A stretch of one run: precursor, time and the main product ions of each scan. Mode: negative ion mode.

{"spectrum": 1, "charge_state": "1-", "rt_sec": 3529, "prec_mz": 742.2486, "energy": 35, "data": {"275.200": 7, "309.205": 32, "310.163": 13, "325.195": 5, "406.216": 25, "450.340": 12, "565.693": 10, "568.272": 11, "580.294": 15, "623.189": 10, "624.302": 70, "641.381": 19, "642.407": 100, "680.335": 9, "694.480": 5, "698.421": 18, "723.638": 7, "724.412": 18}}

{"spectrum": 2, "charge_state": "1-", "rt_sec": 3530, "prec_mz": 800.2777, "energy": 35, "data": {"378.287": 37, "379.314": 13, "456.380": 21, "490.192": 50, "491.220": 18, "507.192": 19, "508.254": 100, "509.260": 19, "524.230": 12, "542.221": 35, "669.063": 12, "748.188": 16, "755.384": 16, "756.399": 13, "764.410": 12, "766.472": 20, "781.394": 36, "782.256": 52}}

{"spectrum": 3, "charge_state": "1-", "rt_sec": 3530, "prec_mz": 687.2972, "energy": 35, "data": {"213.146": 6, "257.168": 44, "273.974": 6, "275.111": 100, "309.202": 15, "379.173": 28, "411.295": 58, "455.681": 4, "461.471": 5, "533.422": 5, "557.293": 18, "601.335": 5, "641.493": 4, "642.896": 5, "643.562": 4, "666.423": 4, "669.281": 71}}

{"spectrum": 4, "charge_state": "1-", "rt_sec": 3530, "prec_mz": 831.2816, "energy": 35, "data": {"345.126": 7, "378.336": 7, "379.209": 10, "457.335": 5, "474.261": 5, "491.053": 29, "508.408": 13, "509.271": 47, "613.211": 6, "669.189": 11, "701.313": 19, "738.488": 6, "755.371": 6, "781.116": 5, "787.364": 100, "799.171": 93, "812.389": 20, "813.330": 51}}

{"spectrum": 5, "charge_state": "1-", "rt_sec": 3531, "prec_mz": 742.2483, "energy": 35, "data": {"309.224": 28, "310.076": 19, "406.312": 35, "450.290": 20, "536.420": 7, "568.369": 18, "580.551": 10, "606.271": 7, "623.318": 14, "624.374": 64, "641.269": 36, "642.387": 100, "680.362": 7, "697.585": 14, "698.360": 20, "706.484": 14, "723.558": 11, "724.284": 39}}

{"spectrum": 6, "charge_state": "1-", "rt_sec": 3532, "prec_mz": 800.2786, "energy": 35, "data": {"290.300": 13, "378.207": 24, "456.186": 14, "469.443": 12, "490.184": 35, "491.308": 13, "507.122": 13, "508.286": 100, "509.212": 21, "542.379": 31, "669.448": 14, "704.197": 11, "755.297": 34, "756.237": 27, "763.240": 16, "766.270": 13, "781.299": 63, "782.383": 67}}

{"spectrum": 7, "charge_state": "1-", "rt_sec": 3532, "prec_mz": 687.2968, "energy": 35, "data": {"257.130": 31, "275.164": 100, "309.055": 10, "379.266": 22, "411.149": 59, "497.451": 6, "513.222": 5, "557.219": 12, "601.477": 4, "606.411": 11, "637.929": 10, "640.766": 4, "643.350": 20, "657.493": 9, "663.794": 5, "669.292": 40}}

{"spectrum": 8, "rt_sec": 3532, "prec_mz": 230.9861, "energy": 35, "data": {"129.091": 13, "133.060": 9, "141.134": 7, "146.828": 13, "149.155": 11, "168.970": 9, "170.972": 12, "181.039": 57, "185.060": 46, "186.087": 16, "187.047": 100, "188.113": 7, "195.030": 10, "203.009": 13, "211.128": 17, "212.234": 45, "213.046": 43, "216.176": 31}}

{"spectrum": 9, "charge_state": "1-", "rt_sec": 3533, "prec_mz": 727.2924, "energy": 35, "data": {"309.361": 48, "419.416": 29, "553.556": 17, "558.732": 17, "563.097": 40, "589.243": 16, "598.389": 16, "652.759": 25, "665.398": 19, "667.080": 25, "676.943": 15, "679.060": 19, "681.136": 20, "683.432": 100, "684.667": 19, "689.270": 19, "703.778": 32, "708.867": 35}}

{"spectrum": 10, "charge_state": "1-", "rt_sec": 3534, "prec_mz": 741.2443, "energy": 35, "data": {"309.091": 45, "413.289": 14, "431.187": 5, "465.271": 9, "535.337": 6, "565.253": 11, "567.210": 39, "579.309": 11, "605.420": 7, "622.670": 6, "623.360": 65, "641.425": 100, "663.522": 5, "679.240": 8, "681.291": 5, "697.434": 17, "705.298": 16, "723.266": 55}}

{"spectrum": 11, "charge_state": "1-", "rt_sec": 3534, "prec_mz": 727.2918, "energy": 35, "data": {"277.096": 11, "291.268": 13, "309.190": 50, "391.102": 12, "447.326": 14, "450.377": 10, "475.125": 16, "561.385": 14, "563.316": 24, "565.380": 12, "597.775": 12, "639.447": 12, "657.683": 11, "669.415": 29, "681.110": 13, "683.344": 58, "708.076": 18, "709.192": 100}}

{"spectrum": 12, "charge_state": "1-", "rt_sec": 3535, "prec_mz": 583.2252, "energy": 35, "data": {"180.953": 6, "212.973": 7, "255.043": 25, "257.107": 37, "275.111": 65, "276.951": 9, "307.119": 49, "309.175": 100, "431.214": 10, "452.476": 5, "453.461": 12, "487.321": 7, "503.151": 4, "505.362": 5, "521.682": 12, "534.459": 4, "539.226": 10, "565.267": 29}}

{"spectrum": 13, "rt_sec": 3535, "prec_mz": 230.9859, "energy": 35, "data": {"82.994": 9, "128.124": 10, "129.132": 10, "143.847": 8, "147.008": 17, "151.016": 22, "169.146": 21, "169.942": 14, "171.178": 10, "173.935": 15, "184.958": 100, "187.049": 77, "194.936": 9, "200.037": 10, "201.124": 13, "212.083": 33, "213.027": 51, "216.021": 25}}

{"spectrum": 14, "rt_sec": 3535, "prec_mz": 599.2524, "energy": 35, "data": {"181.051": 21, "257.130": 56, "273.183": 5, "275.130": 100, "291.356": 13, "307.148": 26, "309.196": 9, "323.275": 28, "437.252": 9, "503.426": 11, "537.333": 13, "539.493": 11, "549.382": 12, "557.477": 5, "563.518": 21, "567.344": 51, "579.381": 5, "581.101": 52}}

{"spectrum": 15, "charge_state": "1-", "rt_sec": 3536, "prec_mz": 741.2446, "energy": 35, "data": {"257.110": 9, "275.105": 14, "309.147": 64, "413.317": 30, "465.398": 16, "565.202": 21, "567.367": 63, "579.380": 8, "605.183": 8, "607.309": 8, "623.240": 72, "641.264": 100, "661.377": 12, "679.485": 10, "681.235": 15, "697.354": 42, "705.332": 24, "723.298": 82}}

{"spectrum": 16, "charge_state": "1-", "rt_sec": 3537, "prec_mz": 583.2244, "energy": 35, "data": {"181.119": 10, "255.125": 10, "257.070": 20, "273.046": 5, "275.082": 39, "291.091": 10, "307.165": 31, "309.088": 100, "487.464": 6, "535.111": 5, "539.416": 7, "563.816": 4, "565.210": 24}}

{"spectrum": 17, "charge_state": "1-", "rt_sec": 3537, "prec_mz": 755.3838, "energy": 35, "data": {"711.588": 100}}

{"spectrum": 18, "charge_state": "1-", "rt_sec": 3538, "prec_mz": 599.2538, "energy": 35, "data": {"180.965": 13, "256.308": 22, "257.029": 58, "275.109": 100, "291.232": 21, "309.280": 16, "323.163": 55, "381.337": 15, "521.348": 16, "538.887": 15, "541.306": 22, "549.390": 18, "553.078": 12, "557.377": 19, "563.370": 53, "567.364": 36, "579.589": 21, "581.278": 21}}

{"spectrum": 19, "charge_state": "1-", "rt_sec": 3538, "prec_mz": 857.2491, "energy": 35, "data": {"345.157": 12, "539.295": 9, "562.428": 12, "581.239": 14, "649.293": 9, "670.648": 9, "676.546": 12, "691.477": 14, "703.083": 15, "726.277": 16, "769.003": 13, "781.453": 11, "813.326": 100, "823.515": 10, "828.027": 11, "834.644": 19, "838.215": 27, "839.507": 29}}

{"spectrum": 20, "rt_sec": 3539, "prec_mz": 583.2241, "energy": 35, "data": {"213.151": 9, "254.973": 12, "257.168": 26, "273.191": 6, "275.123": 40, "291.116": 8, "307.148": 44, "308.206": 12, "309.089": 100, "368.254": 4, "431.328": 5, "453.442": 4, "469.288": 4, "535.323": 6, "564.576": 8, "565.395": 23}}

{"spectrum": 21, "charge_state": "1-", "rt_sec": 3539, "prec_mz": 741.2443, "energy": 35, "data": {"275.210": 12, "309.176": 73, "413.345": 49, "421.288": 5, "465.216": 9, "535.462": 9, "565.159": 18, "567.385": 58, "569.370": 6, "623.358": 42, "641.299": 56, "643.358": 6, "661.459": 8, "681.321": 20, "696.803": 9, "697.462": 27, "705.316": 26, "723.378": 100}}

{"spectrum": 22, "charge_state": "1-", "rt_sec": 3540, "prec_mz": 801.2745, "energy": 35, "data": {"257.208": 10, "291.046": 9, "309.254": 9, "327.239": 11, "379.156": 20, "447.263": 10, "457.376": 9, "475.199": 9, "491.201": 40, "508.465": 15, "509.302": 100, "542.565": 11, "543.357": 23, "671.487": 16, "749.507": 13, "767.294": 21, "782.438": 34, "783.326": 91}}

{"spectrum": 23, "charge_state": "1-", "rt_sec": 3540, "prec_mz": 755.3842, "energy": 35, "data": {"711.585": 100}}

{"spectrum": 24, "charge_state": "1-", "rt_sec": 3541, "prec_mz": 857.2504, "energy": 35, "data": {"355.224": 10, "531.179": 9, "537.125": 20, "539.428": 9, "545.465": 10, "556.680": 15, "581.179": 24, "631.100": 11, "672.324": 15, "726.335": 10, "728.436": 15, "810.581": 15, "813.326": 100, "823.046": 28, "834.174": 11, "837.324": 17, "838.500": 13, "839.308": 60}}

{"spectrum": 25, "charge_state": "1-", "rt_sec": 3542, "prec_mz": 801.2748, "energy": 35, "data": {"257.060": 12, "291.195": 12, "327.139": 13, "379.142": 35, "447.263": 11, "457.212": 16, "475.287": 13, "491.259": 45, "508.364": 30, "509.320": 91, "542.274": 12, "543.143": 26, "671.390": 13, "749.042": 18, "756.521": 13, "767.375": 26, "782.369": 31, "783.331": 100}}

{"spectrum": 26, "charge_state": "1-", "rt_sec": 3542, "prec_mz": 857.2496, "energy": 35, "data": {"412.471": 8, "430.314": 4, "498.269": 6, "545.196": 12, "565.238": 4, "581.073": 17, "587.441": 5, "597.304": 4, "671.669": 9, "709.344": 5, "727.278": 27, "803.673": 6, "805.359": 13, "812.643": 19, "813.401": 100, "839.515": 40}}

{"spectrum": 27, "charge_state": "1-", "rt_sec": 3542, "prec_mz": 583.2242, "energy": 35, "data": {"255.008": 9, "257.107": 18, "258.112": 7, "275.181": 22, "276.109": 7, "291.089": 7, "307.138": 13, "308.251": 27, "309.214": 100, "310.175": 49, "435.728": 5, "454.281": 5, "470.293": 7, "488.260": 9, "539.615": 4, "548.192": 7, "565.231": 13, "566.326": 11}}

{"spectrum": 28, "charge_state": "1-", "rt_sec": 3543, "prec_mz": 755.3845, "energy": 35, "data": {"711.562": 100}}

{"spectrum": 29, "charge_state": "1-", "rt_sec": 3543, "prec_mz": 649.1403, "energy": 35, "data": {"275.248": 7, "373.461": 5, "410.893": 6, "452.282": 13, "478.446": 13, "532.068": 8, "563.131": 5, "602.898": 5, "604.019": 5, "605.231": 100, "613.233": 8, "616.487": 8, "617.571": 5, "624.353": 9, "630.425": 5, "631.591": 10}}

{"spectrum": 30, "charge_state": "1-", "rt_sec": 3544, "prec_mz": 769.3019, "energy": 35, "data": {"259.154": 5, "477.272": 4, "493.289": 12, "510.270": 11, "511.248": 100, "751.397": 4}}

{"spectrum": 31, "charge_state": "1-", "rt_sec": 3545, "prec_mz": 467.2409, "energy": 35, "data": {"317.186": 100, "437.167": 6}}

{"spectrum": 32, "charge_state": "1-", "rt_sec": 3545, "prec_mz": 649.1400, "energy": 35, "data": {"373.384": 5, "417.377": 4, "602.587": 7, "605.364": 100, "616.672": 12, "629.163": 6, "631.276": 4}}

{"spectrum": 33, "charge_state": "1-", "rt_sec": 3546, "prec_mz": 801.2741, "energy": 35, "data": {"309.067": 11, "378.893": 34, "413.162": 11, "447.279": 13, "457.199": 13, "491.283": 49, "508.136": 26, "509.247": 75, "541.334": 14, "542.121": 14, "543.269": 36, "671.401": 18, "705.554": 11, "749.449": 25, "757.370": 14, "767.425": 17, "782.273": 26, "783.409": 100}}

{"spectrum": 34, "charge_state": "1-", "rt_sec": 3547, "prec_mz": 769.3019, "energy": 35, "data": {"259.245": 4, "493.302": 12, "510.440": 24, "511.273": 100, "725.488": 4}}

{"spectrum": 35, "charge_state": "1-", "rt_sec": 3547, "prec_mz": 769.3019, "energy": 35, "data": {"259.174": 5, "459.160": 4, "477.334": 5, "493.300": 13, "494.285": 7, "511.157": 100, "512.277": 60, "726.440": 4, "752.374": 5}}

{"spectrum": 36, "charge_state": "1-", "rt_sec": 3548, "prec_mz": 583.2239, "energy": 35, "data": {"181.161": 5, "213.161": 7, "256.978": 32, "258.034": 8, "275.125": 33, "276.263": 14, "291.187": 13, "292.121": 7, "307.193": 38, "308.343": 33, "309.180": 100, "310.209": 39, "325.119": 7, "326.032": 6, "334.121": 6, "470.294": 7, "565.324": 24, "566.423": 25}}

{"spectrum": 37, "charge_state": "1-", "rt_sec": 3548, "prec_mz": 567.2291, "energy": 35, "data": {"181.090": 9, "213.074": 8, "257.134": 23, "275.130": 46, "291.119": 18, "309.131": 100, "381.352": 5, "399.313": 6, "415.029": 7, "421.308": 10, "455.421": 6, "471.417": 9, "489.513": 10, "505.442": 14, "521.433": 7, "523.230": 23, "530.948": 6, "549.296": 19}}

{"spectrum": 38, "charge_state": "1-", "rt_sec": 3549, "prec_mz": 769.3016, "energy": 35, "data": {"493.305": 9, "510.261": 19, "511.237": 100}}

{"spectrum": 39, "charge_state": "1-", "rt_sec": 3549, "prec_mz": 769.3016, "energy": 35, "data": {"259.172": 6, "493.212": 13, "494.182": 6, "511.222": 100, "512.290": 57, "751.351": 5, "752.451": 5}}

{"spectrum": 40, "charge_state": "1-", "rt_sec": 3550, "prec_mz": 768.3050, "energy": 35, "data": {"458.195": 4, "476.359": 4, "492.187": 11, "510.163": 100}}

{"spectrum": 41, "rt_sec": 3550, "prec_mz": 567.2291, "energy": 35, "data": {"247.181": 5, "257.000": 16, "275.228": 52, "291.117": 29, "293.193": 7, "309.054": 100, "333.362": 6, "381.073": 14, "421.264": 32, "437.094": 16, "470.489": 8, "471.339": 12, "485.732": 5, "505.472": 9, "521.268": 11, "523.258": 43, "547.759": 5, "549.445": 50}}

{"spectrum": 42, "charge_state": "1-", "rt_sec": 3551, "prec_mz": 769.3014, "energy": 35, "data": {"259.126": 4, "477.340": 4, "493.281": 11, "511.217": 100, "512.253": 5, "751.291": 5}}

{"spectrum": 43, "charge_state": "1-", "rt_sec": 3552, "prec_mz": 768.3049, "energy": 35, "data": {"259.216": 4, "476.356": 5, "492.289": 12, "509.400": 12, "510.278": 100, "724.465": 4, "750.514": 4}}

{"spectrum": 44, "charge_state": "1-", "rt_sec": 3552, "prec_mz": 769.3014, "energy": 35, "data": {"259.244": 6, "260.079": 4, "477.382": 8, "493.121": 9, "494.226": 11, "495.319": 11, "511.249": 72, "512.248": 100, "513.234": 76, "726.607": 4, "727.507": 8, "752.368": 8, "753.321": 7}}

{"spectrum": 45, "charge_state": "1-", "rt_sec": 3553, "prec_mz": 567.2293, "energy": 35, "data": {"180.937": 13, "257.061": 67, "275.109": 59, "291.190": 19, "308.253": 16, "309.199": 100, "325.088": 11, "421.440": 9, "436.880": 21, "470.355": 10, "471.291": 20, "473.168": 9, "481.279": 13, "489.261": 11, "512.515": 10, "521.184": 22, "523.415": 56, "549.402": 52}}

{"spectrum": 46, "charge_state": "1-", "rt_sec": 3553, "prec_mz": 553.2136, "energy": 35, "data": {"257.082": 10, "275.064": 8, "309.072": 100, "365.443": 4, "435.172": 6, "493.380": 4, "535.494": 6}}

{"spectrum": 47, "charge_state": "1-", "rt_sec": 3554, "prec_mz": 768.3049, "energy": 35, "data": {"492.251": 12, "509.487": 19, "510.358": 100, "750.409": 5}}

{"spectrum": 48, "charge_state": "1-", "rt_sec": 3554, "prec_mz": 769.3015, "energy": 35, "data": {"259.154": 11, "459.231": 5, "460.235": 7, "477.367": 6, "478.292": 6, "493.306": 8, "494.257": 9, "495.320": 9, "511.232": 75, "512.249": 100, "513.318": 91, "726.499": 4, "727.502": 7, "752.328": 10, "753.301": 10}}

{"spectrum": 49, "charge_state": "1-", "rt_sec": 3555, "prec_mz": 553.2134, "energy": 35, "data": {"179.155": 4, "257.131": 13, "275.212": 16, "291.069": 6, "309.167": 100, "393.420": 6, "423.207": 6, "427.380": 5, "435.191": 4, "449.406": 4, "457.398": 7, "475.772": 4, "493.379": 7, "511.336": 7, "535.170": 16}}

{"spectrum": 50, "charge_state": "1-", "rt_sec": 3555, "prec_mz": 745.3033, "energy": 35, "data": {"257.153": 13, "275.122": 17, "425.479": 8, "469.229": 30, "549.298": 10, "571.334": 11, "593.330": 4, "615.241": 13, "669.208": 5, "683.403": 18, "701.420": 100, "727.286": 50}}

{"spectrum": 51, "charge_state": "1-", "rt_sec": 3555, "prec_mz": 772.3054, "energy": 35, "data": {"259.073": 5, "495.260": 13, "496.267": 9, "511.249": 16, "512.271": 38, "513.286": 100, "514.359": 62, "753.372": 5, "754.379": 8}}

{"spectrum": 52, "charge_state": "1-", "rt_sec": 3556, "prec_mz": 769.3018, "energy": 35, "data": {"259.226": 7, "477.385": 5, "478.361": 4, "493.250": 11, "494.255": 11, "495.285": 5, "511.236": 77, "512.227": 100, "513.302": 41, "726.290": 5, "752.286": 9}}

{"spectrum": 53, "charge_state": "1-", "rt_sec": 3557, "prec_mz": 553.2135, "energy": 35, "data": {"180.989": 6, "213.023": 10, "228.925": 5, "257.117": 11, "275.226": 20, "309.245": 100, "319.239": 5, "423.457": 6, "449.392": 10, "493.436": 24, "507.375": 5, "509.314": 9, "535.164": 10}}

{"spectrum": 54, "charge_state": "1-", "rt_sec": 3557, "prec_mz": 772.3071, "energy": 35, "data": {"477.219": 5, "478.304": 5, "479.261": 4, "495.260": 8, "496.147": 5, "511.205": 12, "512.258": 41, "513.259": 100, "514.346": 73, "728.499": 8, "754.363": 9}}

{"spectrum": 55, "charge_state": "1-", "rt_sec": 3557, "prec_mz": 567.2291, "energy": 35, "data": {"180.886": 23, "214.071": 24, "274.096": 39, "275.240": 14, "276.154": 21, "308.284": 25, "309.004": 35, "310.217": 52, "440.291": 20, "472.504": 29, "480.398": 22, "516.197": 43, "524.471": 38, "525.542": 17, "532.437": 15, "534.354": 16, "540.212": 11, "550.360": 100}}

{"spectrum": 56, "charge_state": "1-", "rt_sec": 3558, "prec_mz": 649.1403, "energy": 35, "data": {"275.024": 17, "331.170": 6, "399.249": 5, "417.390": 15, "475.373": 17, "482.972": 8, "491.362": 5, "559.262": 4, "567.741": 19, "572.575": 5, "579.005": 7, "589.524": 8, "601.302": 5, "603.166": 9, "605.344": 100, "615.246": 6, "616.374": 12, "631.576": 8}}

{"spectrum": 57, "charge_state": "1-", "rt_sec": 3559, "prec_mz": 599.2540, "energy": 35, "data": {"181.026": 8, "213.032": 5, "257.022": 34, "275.148": 75, "291.198": 17, "306.947": 5, "309.218": 26, "323.111": 22, "412.367": 4, "437.454": 10, "549.318": 8, "557.422": 6, "563.089": 30, "566.059": 8, "567.360": 100, "581.206": 20}}

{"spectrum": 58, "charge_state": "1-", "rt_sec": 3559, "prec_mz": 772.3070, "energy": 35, "data": {"259.259": 8, "495.225": 11, "496.226": 7, "511.209": 12, "512.253": 38, "513.266": 100, "514.217": 79, "728.575": 4, "754.420": 9}}

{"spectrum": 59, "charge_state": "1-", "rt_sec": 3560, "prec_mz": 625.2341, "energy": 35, "data": {"257.108": 23, "275.311": 9, "309.123": 100, "367.380": 11, "461.229": 20, "478.113": 12, "487.060": 13, "487.934": 11, "563.478": 15, "579.668": 22, "581.342": 14, "594.344": 26, "599.383": 18, "603.445": 9, "606.528": 16, "607.179": 33, "609.987": 8, "616.504": 19}}

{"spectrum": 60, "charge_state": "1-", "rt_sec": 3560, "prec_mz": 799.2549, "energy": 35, "data": {"327.206": 14, "457.300": 16, "491.190": 17, "508.229": 12, "509.332": 41, "541.174": 15, "581.468": 10, "587.329": 10, "669.275": 16, "703.495": 10, "711.334": 13, "737.387": 12, "747.367": 10, "754.524": 12, "755.468": 50, "763.244": 9, "780.266": 15, "781.426": 100}}

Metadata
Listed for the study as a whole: Petroselinum crispum, blank sample
Acquired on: LTQ-FT (Thermo Fisher Scientific)
Sample: treatment: cultivation shelf grown, 15N labeled; organism: Petroselinum crispum; tissue: root; cultivar: Paramount
Dataset: LC-MS analysis of parsley
